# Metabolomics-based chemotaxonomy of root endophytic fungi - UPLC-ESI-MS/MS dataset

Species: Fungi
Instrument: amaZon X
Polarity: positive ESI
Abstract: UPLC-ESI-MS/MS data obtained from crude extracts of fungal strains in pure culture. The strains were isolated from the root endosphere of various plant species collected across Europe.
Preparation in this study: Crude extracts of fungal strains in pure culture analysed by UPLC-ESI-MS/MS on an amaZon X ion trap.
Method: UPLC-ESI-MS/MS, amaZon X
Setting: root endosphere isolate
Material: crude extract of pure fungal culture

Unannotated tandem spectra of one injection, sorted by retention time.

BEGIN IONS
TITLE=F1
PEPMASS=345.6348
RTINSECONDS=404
256.2921 52
292.2784 41
308.2864 248
309.2975 49
310.2964 251
326.3003 532
327.2925 103
328.3047 999
329.3499 72
END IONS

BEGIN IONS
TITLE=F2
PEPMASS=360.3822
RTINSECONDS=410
254.1957 42
272.2326 62
280.2486 63
294.2517 176
295.2956 51
298.2539 293
299.2560 77
304.2502 66
307.2622 47
312.2677 999
313.2693 228
316.2500 373
317.2134 55
322.2820 94
324.2778 145
325.3276 48
330.2913 949
331.2574 177
340.2668 679
341.2321 202
342.2524 956
343.2766 217
END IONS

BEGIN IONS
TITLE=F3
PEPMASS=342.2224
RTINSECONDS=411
252.2539 152
254.2193 104
269.2620 45
270.1641 96
272.2675 118
280.2484 114
294.1076 43
298.2145 217
304.1968 59
306.2626 362
307.2503 71
308.2371 149
312.3375 137
322.2852 308
323.2682 85
324.2514 999
326.2491 70
END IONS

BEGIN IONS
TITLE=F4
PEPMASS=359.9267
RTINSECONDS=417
224.1635 43
240.2264 294
252.2262 49
258.1982 171
270.2107 659
271.1877 117
288.2159 230
289.2010 145
306.2422 266
307.2077 112
312.2870 62
322.2576 76
324.2820 545
325.2379 92
326.9633 42
340.2699 531
341.2683 99
342.2474 999
343.2585 158
END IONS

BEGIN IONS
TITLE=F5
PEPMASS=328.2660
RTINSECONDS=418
254.1936 61
292.2825 387
293.2957 127
308.2583 151
309.2582 60
310.2533 999
311.2843 226
END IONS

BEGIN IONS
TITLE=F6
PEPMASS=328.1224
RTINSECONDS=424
254.2142 69
292.2703 294
293.2607 43
298.2498 52
308.2695 285
309.2383 68
310.2744 999
END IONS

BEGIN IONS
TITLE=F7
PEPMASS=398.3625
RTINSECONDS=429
126.1320 118
128.0794 53
129.1236 51
131.1546 51
133.1375 47
141.0926 58
143.0183 92
157.0751 238
159.1416 168
170.1250 55
171.0822 93
172.1064 42
175.0665 65
176.0341 52
193.1468 47
211.0939 101
224.2407 55
237.1691 58
238.0644 59
253.1531 200
260.1779 41
292.1469 92
327.2482 179
328.1769 116
338.2321 216
378.2310 43
380.2474 999
381.2281 284
382.3156 110
383.2865 138
384.2365 65
396.3192 130
END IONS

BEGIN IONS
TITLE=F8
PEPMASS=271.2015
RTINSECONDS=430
119.1146 332
173.0838 130
187.2094 709
224.1403 442
252.1919 960
254.1998 999
END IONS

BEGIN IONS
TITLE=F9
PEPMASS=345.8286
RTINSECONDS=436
256.2334 153
258.2427 61
272.2711 50
282.2806 61
292.2992 74
300.2980 51
308.2419 63
310.3036 999
311.2847 193
326.2943 132
328.2824 784
329.2737 137
END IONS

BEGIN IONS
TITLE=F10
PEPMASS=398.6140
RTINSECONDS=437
157.1958 51
327.2728 82
328.1624 42
338.1915 46
340.2324 132
352.2197 41
364.2159 78
380.2602 249
381.2480 86
382.2771 999
END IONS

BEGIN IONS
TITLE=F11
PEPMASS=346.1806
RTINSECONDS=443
256.2444 113
258.2402 74
272.2202 90
282.2754 65
292.2529 64
300.2765 45
308.3315 65
310.2892 999
311.3234 198
326.2892 173
328.2958 784
329.3143 156
END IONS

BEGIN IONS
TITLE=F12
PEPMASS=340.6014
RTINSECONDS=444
305.2622 278
306.2648 40
322.2367 999
323.2407 260
END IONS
